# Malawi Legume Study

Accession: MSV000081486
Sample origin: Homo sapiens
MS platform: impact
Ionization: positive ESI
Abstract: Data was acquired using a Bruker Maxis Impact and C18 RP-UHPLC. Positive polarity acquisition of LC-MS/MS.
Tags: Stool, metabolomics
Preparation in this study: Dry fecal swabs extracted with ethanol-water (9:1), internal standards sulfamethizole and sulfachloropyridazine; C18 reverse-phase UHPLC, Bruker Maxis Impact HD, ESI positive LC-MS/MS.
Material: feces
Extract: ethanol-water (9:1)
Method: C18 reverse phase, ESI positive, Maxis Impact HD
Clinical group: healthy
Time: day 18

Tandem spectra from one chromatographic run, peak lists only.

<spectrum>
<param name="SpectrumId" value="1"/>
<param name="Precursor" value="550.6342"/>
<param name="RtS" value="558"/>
<x>80.944 158.965 189.062 214.959 216.925 226.952 252.885 261.932 277.214 284.812 297.331 298.348 299.347 336.876 347.792 349.191 351.008 382.991 383.258 385.191 465.076 550.631</x>
<y>0.05 0.05 0.04 0.03 0.14 0.04 0.05 0.04 0.03 0.03 0.04 0.22 0.06 0.04 0.05 0.03 0.03 0.03 0.04 0.03 0.03 1.00</y>
</spectrum>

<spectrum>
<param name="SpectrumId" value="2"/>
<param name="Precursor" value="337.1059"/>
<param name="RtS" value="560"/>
<x>107.964 170.029 184.889 200.928 238.079 253.089 265.193 269.124 291.159 291.944 296.114 335.144 337.106</x>
<y>0.10 0.06 0.09 0.10 0.07 0.09 0.06 0.06 0.06 0.06 0.05 0.07 1.00</y>
</spectrum>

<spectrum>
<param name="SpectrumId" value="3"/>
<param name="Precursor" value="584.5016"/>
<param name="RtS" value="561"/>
<x>80.945 90.974 128.949 143.107 149.130 190.907 248.861 265.252 283.261 284.267 284.825 289.996 299.131 318.797 326.277 352.904 357.201 524.935 559.015 582.368 582.894 584.506</x>
<y>0.21 0.13 0.08 0.08 0.09 0.09 0.18 0.47 0.59 0.19 0.08 0.11 0.13 0.08 0.10 0.13 0.14 0.10 0.11 0.21 0.12 1.00</y>
</spectrum>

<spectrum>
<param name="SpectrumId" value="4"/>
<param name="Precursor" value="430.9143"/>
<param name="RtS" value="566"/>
<x>90.975 93.070 133.108 149.098 158.966 159.015 163.110 184.888 196.996 201.128 226.951 250.062 252.975 261.093 264.983 341.889 384.960 406.840 429.230 429.284 429.325 429.386</x>
<y>0.34 0.06 0.08 0.05 0.37 0.06 0.05 0.11 0.07 0.17 1.00 0.06 0.09 0.06 0.07 0.06 0.06 0.06 0.08 0.14 0.08 0.11</y>
</spectrum>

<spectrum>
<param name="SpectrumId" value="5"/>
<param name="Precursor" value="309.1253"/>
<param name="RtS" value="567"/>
<x>90.978 175.032 184.886 200.004 212.123 237.108 242.848 290.988</x>
<y>0.61 0.39 1.00 0.49 0.70 0.40 0.51 0.49</y>
</spectrum>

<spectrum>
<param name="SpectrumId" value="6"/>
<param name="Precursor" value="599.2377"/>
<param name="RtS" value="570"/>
<x>87.043 123.042 137.059 144.917 146.916 160.122 162.909 164.824 184.887 230.896 232.910 235.753 256.236 281.250 309.285 321.237 494.804 528.411 531.270 552.243 597.242 599.242</x>
<y>0.29 0.14 0.14 0.13 0.41 0.11 0.35 0.17 0.63 0.42 1.00 0.13 0.13 0.12 0.14 0.61 0.15 0.21 0.12 0.12 0.14 0.49</y>
</spectrum>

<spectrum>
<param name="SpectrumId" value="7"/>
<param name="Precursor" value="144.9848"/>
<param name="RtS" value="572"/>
<x>103.955 121.966 123.964 131.961 144.982</x>
<y>0.05 1.00 0.05 0.10 0.26</y>
</spectrum>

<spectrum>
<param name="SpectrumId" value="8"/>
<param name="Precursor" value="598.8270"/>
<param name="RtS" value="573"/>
<x>81.085 89.061 90.976 106.967 107.968 120.987 158.963 184.886 195.975 209.074 226.954 263.955 265.108 294.941 304.975 321.241 362.928 395.183 395.800 430.922 470.253 549.893</x>
<y>0.10 0.10 0.10 0.11 0.08 0.10 0.36 0.13 0.10 0.08 1.00 0.09 0.09 0.16 0.10 0.16 0.45 0.10 0.09 0.15 0.09 0.09</y>
</spectrum>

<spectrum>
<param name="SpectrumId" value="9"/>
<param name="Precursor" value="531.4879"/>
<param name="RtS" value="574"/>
<x>90.976 101.078 132.986 158.962 184.990 198.976 226.954 227.957 228.964 263.242 284.808 294.935 320.825 326.873 363.046 485.803 486.471 489.786 517.462 525.929 529.378 531.492</x>
<y>0.14 0.08 0.04 0.16 0.06 0.05 0.68 0.08 0.06 0.05 0.05 0.11 0.05 0.06 0.05 0.05 0.05 0.05 0.05 0.05 0.08 1.00</y>
</spectrum>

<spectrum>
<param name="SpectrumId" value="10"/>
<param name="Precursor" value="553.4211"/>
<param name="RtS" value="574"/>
<x>273.179 298.344 299.354 325.212 343.177 367.048 550.552 550.629 551.553 551.629 553.417</x>
<y>0.05 0.12 0.05 0.11 0.04 0.04 0.04 1.00 0.05 0.71 0.23</y>
</spectrum>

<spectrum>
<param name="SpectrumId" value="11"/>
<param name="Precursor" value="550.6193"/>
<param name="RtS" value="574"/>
<x>107.969 146.913 184.888 184.981 212.092 216.924 226.952 256.911 273.183 276.123 277.097 299.358 302.822 345.233 354.079 357.662 361.035 380.925 439.244 522.088 547.710 548.374</x>
<y>0.42 0.38 0.47 0.37 0.38 0.87 0.38 0.37 0.50 0.47 0.52 1.00 0.45 0.42 0.38 0.50 0.45 0.45 0.43 0.67 0.40 0.42</y>
</spectrum>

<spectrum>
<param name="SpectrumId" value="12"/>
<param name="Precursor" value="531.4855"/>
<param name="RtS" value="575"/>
<x>90.975 158.965 185.891 191.904 195.966 226.951 244.959 252.090 252.873 256.963 318.941 320.863 326.876 394.887 400.193 407.038 413.345 462.244 468.055 528.349 529.307 531.488</x>
<y>0.07 0.14 0.02 0.02 0.02 0.37 0.02 0.02 0.03 0.02 0.02 0.02 0.02 0.02 0.02 0.02 0.02 0.02 0.02 0.02 0.02 1.00</y>
</spectrum>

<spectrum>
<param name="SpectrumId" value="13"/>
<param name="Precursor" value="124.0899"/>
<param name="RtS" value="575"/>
<x>83.017 83.059 124.087</x>
<y>0.01 0.01 1.00</y>
</spectrum>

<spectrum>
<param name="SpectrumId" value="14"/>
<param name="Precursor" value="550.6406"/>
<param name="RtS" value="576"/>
<x>158.965 162.908 184.889 203.025 216.921 217.923 218.912 226.953 262.256 286.132 286.992 297.289 298.354 299.349 323.391 345.235 348.204 376.836 381.173 412.911 438.067 482.995</x>
<y>0.30 0.23 0.23 0.23 1.00 0.30 0.30 0.31 0.26 0.27 0.21 0.23 0.63 0.46 0.26 0.21 0.24 0.21 0.22 0.27 0.24 0.32</y>
</spectrum>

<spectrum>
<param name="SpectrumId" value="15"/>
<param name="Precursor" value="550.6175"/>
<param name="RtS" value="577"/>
<x>140.067 140.971 147.020 195.019 216.925 222.979 223.194 233.014 247.020 273.181 298.348 300.358 303.255 320.862 325.219 326.183 375.844 382.978 412.236 435.119 481.252 493.330</x>
<y>0.25 0.22 0.28 0.26 0.71 0.23 0.24 0.23 0.26 0.93 1.00 0.37 0.21 0.34 0.33 0.25 0.27 0.30 0.27 0.25 0.28 0.22</y>
</spectrum>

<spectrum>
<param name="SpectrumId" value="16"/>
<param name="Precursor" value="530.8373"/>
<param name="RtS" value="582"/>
<x>90.977 158.963 226.898 226.951 227.955 362.926</x>
<y>0.16 0.26 0.06 1.00 0.08 0.04</y>
</spectrum>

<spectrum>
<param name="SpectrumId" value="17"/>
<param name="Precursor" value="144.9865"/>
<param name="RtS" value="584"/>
<x>121.966 131.962</x>
<y>1.00 0.11</y>
</spectrum>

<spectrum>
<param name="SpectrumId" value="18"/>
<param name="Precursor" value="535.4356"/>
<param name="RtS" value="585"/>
<x>252.270 256.265 264.269 265.273 282.279 502.503 520.509 521.511 535.434</x>
<y>0.11 0.04 1.00 0.13 0.19 0.04 0.58 0.11 0.08</y>
</spectrum>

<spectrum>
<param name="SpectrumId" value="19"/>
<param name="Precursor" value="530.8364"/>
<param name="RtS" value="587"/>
<x>90.976 158.965 190.022 200.959 226.952 227.955 285.949 294.940 362.894 465.193</x>
<y>0.11 0.41 0.04 0.06 1.00 0.11 0.04 0.08 0.04 0.04</y>
</spectrum>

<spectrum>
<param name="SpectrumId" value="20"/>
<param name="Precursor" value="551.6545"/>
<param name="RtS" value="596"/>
<x>80.947 82.944 90.977 148.938 158.085 158.960 170.036 185.895 216.918 261.099 298.350 299.356 345.235 377.201 412.378 413.225 486.985 498.407 534.535 548.600 549.051 549.279</x>
<y>0.49 0.41 0.91 0.47 0.32 0.38 0.37 0.35 1.00 0.38 0.93 0.34 0.37 0.46 0.35 0.34 0.40 0.37 0.34 0.35 0.49 0.68</y>
</spectrum>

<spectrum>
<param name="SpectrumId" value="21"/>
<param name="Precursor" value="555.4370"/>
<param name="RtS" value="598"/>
<x>90.977 158.968 184.888 195.973 216.919 217.084 226.952 273.184 284.905 327.229 352.890 355.198 384.907 420.884 512.992 513.029 551.618 552.638 552.840 553.346 553.845 555.439</x>
<y>0.22 0.16 0.09 0.08 0.12 0.12 0.29 0.25 0.08 0.28 0.07 0.12 0.07 0.09 0.08 0.07 0.08 0.36 0.09 0.11 0.30 1.00</y>
</spectrum>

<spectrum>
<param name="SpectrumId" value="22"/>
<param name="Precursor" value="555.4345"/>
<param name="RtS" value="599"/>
<x>90.975 159.039 165.015 216.923 250.021 273.150 273.181 299.201 301.210 327.229 332.123 348.917 352.892 418.984 420.889 422.883 485.054 552.648 552.844 553.345 553.845 555.437</x>
<y>0.13 0.07 0.06 0.07 0.05 0.05 0.27 0.09 0.08 0.63 0.08 0.05 0.12 0.05 0.07 0.05 0.05 0.15 0.06 0.18 0.09 1.00</y>
</spectrum>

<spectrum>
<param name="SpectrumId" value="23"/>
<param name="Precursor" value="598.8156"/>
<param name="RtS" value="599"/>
<x>90.974 125.135 158.964 161.021 200.954 218.921 222.164 226.917 226.952 294.942 295.096 324.900 329.030 336.930 362.931 430.908 454.934 465.000 504.935 530.935 595.439 596.429</x>
<y>0.09 0.07 0.37 0.07 0.09 0.10 0.09 0.08 1.00 0.43 0.06 0.09 0.07 0.07 0.24 0.14 0.07 0.10 0.11 0.07 0.07 0.07</y>
</spectrum>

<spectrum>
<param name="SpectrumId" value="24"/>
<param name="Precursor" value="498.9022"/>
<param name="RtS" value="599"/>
<x>90.977 101.073 158.965 203.067 226.950 227.959 228.965 294.942 294.959 320.857 362.924 389.009 495.573 495.809 496.653 496.814 497.331</x>
<y>0.36 0.05 0.36 0.04 1.00 0.12 0.07 0.05 0.05 0.04 0.11 0.05 0.05 0.07 0.05 0.05 0.05</y>
</spectrum>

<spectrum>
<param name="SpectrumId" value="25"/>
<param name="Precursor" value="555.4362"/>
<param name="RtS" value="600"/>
<x>90.976 158.960 216.919 218.922 219.014 226.943 273.188 274.212 286.987 299.213 327.229 328.232 352.890 388.942 418.994 493.273 552.527 553.294 553.350 553.402 553.849 555.437</x>
<y>0.07 0.04 0.05 0.04 0.03 0.04 0.15 0.02 0.02 0.03 0.28 0.06 0.05 0.03 0.03 0.02 0.03 0.03 0.06 0.03 0.07 1.00</y>
</spectrum>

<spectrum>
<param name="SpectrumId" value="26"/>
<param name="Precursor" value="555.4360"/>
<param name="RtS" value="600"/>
<x>92.980 158.963 178.826 273.183 274.186 275.182 299.198 301.208 327.226 328.232 329.233 352.894 354.895 420.878 490.939 552.639 553.274 553.309 553.355 553.430 553.847 555.439</x>
<y>0.03 0.05 0.03 0.14 0.04 0.03 0.03 0.06 0.28 0.10 0.03 0.03 0.03 0.05 0.03 0.10 0.04 0.05 0.11 0.03 0.07 1.00</y>
</spectrum>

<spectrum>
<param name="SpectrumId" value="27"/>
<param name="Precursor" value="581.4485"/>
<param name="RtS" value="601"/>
<x>109.071 185.036 198.189 226.945 231.139 245.224 250.885 263.238 299.193 301.215 306.887 308.901 309.278 325.214 326.213 327.231 327.287 328.292 512.439 535.945 562.552 581.447</x>
<y>0.06 0.06 0.05 0.05 0.05 0.09 0.07 0.22 0.11 0.08 0.05 0.05 0.14 0.20 0.07 0.18 0.29 0.09 0.05 0.06 0.05 1.00</y>
</spectrum>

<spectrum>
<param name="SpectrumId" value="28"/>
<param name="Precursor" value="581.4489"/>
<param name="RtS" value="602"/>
<x>109.104 140.070 143.102 151.110 243.940 263.236 264.254 296.683 301.210 309.279 310.285 325.208 326.210 327.225 327.290 328.296 399.953 488.808 509.316 578.709 579.393 581.450</x>
<y>0.04 0.05 0.04 0.03 0.05 0.23 0.04 0.03 0.16 0.09 0.08 0.21 0.08 0.07 0.26 0.11 0.04 0.04 0.04 0.05 0.05 1.00</y>
</spectrum>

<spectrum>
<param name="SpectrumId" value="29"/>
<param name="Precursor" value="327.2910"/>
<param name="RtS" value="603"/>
<x>83.087 90.976 91.981 149.101 151.117 158.965 186.219 198.067 213.176 238.855 261.900 286.314 325.122 325.228</x>
<y>0.07 1.00 0.04 0.07 0.06 0.47 0.05 0.04 0.05 0.05 0.04 0.08 0.06 0.04</y>
</spectrum>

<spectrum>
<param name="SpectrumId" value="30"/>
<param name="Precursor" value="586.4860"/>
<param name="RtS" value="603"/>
<x>90.975 95.088 123.119 161.125 184.982 185.150 214.990 216.923 226.955 241.219 268.923 284.829 292.986 302.212 303.229 325.210 327.295 515.316 583.221 583.467 584.403 586.493</x>
<y>0.19 0.15 0.15 0.12 0.19 0.13 0.13 0.20 0.13 0.13 0.12 0.18 0.15 0.13 0.22 0.12 0.42 0.14 0.14 0.47 0.14 1.00</y>
</spectrum>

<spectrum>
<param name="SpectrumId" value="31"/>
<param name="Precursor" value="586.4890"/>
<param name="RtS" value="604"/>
<x>133.111 151.151 158.963 216.928 226.948 243.936 263.232 285.820 297.137 301.214 325.211 326.217 327.294 543.207 582.346 582.448 583.355 583.409 583.455 584.391 584.903 586.493</x>
<y>0.06 0.08 0.12 0.08 0.07 0.07 0.12 0.07 0.06 0.08 0.30 0.07 0.07 0.08 0.07 0.09 0.07 0.06 0.19 0.08 0.06 1.00</y>
</spectrum>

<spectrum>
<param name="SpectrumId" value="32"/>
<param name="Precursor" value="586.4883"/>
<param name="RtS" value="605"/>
<x>97.102 158.966 191.020 226.938 265.201 284.908 303.238 336.151 352.921 363.002 368.956 385.084 518.455 518.988 521.324 558.019 583.360 583.454 583.904 584.458 584.983 586.490</x>
<y>0.02 0.03 0.02 0.07 0.03 0.02 0.03 0.03 0.04 0.03 0.03 0.02 0.03 0.02 0.03 0.03 0.04 0.21 0.04 0.03 0.02 1.00</y>
</spectrum>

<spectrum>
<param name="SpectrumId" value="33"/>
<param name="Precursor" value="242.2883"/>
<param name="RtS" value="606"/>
<x>85.103 90.979 91.942 106.961 107.967 146.081 151.989 172.978 184.889 197.978 200.097 242.285</x>
<y>0.08 0.02 0.03 0.03 0.11 0.04 0.04 0.06 0.07 0.04 0.02 1.00</y>
</spectrum>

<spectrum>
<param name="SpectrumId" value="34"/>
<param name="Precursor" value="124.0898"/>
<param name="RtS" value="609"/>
<x>81.994 83.051 84.046 98.940 107.060 124.087</x>
<y>0.01 0.01 0.01 0.01 0.01 1.00</y>
</spectrum>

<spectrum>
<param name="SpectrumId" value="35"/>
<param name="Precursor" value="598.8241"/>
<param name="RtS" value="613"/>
<x>90.977 120.984 128.953 158.962 192.959 206.146 226.953 242.983 258.957 294.939 336.939 345.150 362.923 368.952 392.938 430.923 529.001 596.599</x>
<y>0.16 0.05 0.04 0.27 0.04 0.04 1.00 0.04 0.05 0.09 0.05 0.09 0.19 0.05 0.04 0.07 0.04 0.04</y>
</spectrum>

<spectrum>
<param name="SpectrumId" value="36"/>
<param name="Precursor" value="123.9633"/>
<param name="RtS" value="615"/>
<x>83.061 107.059 123.964</x>
<y>0.26 0.26 1.00</y>
</spectrum>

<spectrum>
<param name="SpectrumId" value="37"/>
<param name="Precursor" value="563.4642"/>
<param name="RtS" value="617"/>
<x>90.975 158.965 159.954 226.950 256.962 271.094 299.309 310.307 359.953 362.942 391.898 430.352 430.919 467.271 496.964 515.321 527.491 560.518 561.323 561.398 561.518 563.461</x>
<y>0.22 0.38 0.07 0.31 0.05 0.05 0.09 0.06 0.05 0.08 0.05 0.06 0.07 0.05 0.06 0.06 0.06 0.18 0.24 0.15 0.06 1.00</y>
</spectrum>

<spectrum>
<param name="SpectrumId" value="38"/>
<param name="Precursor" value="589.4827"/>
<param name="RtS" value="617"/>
<x>101.066 169.995 205.893 226.951 252.872 283.068 285.232 299.015 299.150 352.895 353.061 425.089 455.836 455.915 518.988 520.942 542.945 558.022 587.411 587.474 587.551 589.482</x>
<y>0.07 0.07 0.07 0.23 0.13 0.06 0.06 0.09 0.07 0.09 0.08 0.07 0.06 0.06 0.06 0.08 0.11 0.10 0.07 0.07 0.66 1.00</y>
</spectrum>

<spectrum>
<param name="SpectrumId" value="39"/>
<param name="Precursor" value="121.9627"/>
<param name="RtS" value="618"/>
<x>103.954</x>
<y>1.00</y>
</spectrum>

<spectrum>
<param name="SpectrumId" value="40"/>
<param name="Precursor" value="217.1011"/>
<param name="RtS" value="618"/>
<x>80.948 90.976 130.057 148.935 150.944 159.090 160.081</x>
<y>1.00 0.39 0.24 0.23 0.35 0.21 0.21</y>
</spectrum>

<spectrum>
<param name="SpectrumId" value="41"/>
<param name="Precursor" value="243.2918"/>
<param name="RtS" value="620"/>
<x>85.099 107.967 108.962 148.083 177.016 198.129 216.113 222.845 226.103 243.291</x>
<y>0.78 0.34 0.14 0.13 0.13 0.15 0.12 0.20 0.13 1.00</y>
</spectrum>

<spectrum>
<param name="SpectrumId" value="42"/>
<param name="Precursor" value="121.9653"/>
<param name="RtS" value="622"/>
<x>121.075 121.966 122.072 122.095</x>
<y>0.05 1.00 0.23 0.20</y>
</spectrum>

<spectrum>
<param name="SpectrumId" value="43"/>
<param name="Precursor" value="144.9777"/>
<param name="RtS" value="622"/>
<x>121.966 131.964</x>
<y>1.00 0.13</y>
</spectrum>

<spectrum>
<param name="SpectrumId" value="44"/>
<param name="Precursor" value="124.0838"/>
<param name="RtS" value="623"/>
<x>82.940 83.060 103.955 124.087</x>
<y>0.01 0.03 0.02 1.00</y>
</spectrum>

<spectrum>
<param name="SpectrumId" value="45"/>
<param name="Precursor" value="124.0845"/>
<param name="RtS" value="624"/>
<x>123.092 123.964 124.006 124.087 124.119</x>
<y>0.11 0.06 0.01 1.00 0.01</y>
</spectrum>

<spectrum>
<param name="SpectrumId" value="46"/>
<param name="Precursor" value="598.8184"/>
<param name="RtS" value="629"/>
<x>90.978 92.981 148.009 158.964 184.983 226.952 227.958 263.969 294.936 295.886 327.056 339.136 343.230 356.962 359.222 362.931 403.188 430.918 528.991 591.712 596.029 596.375</x>
<y>0.17 0.08 0.07 0.34 0.06 1.00 0.08 0.06 0.09 0.05 0.06 0.06 0.07 0.06 0.05 0.35 0.10 0.13 0.05 0.05 0.06 0.13</y>
</spectrum>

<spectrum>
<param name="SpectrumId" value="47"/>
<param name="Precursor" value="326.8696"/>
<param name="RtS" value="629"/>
<x>90.976 105.004 148.008 158.928 158.963 159.947 190.900 232.902 238.881 257.059 263.894 264.886 284.915 296.177</x>
<y>1.00 0.06 0.04 0.06 0.59 0.05 0.12 0.06 0.07 0.06 0.05 0.04 0.05 0.06</y>
</spectrum>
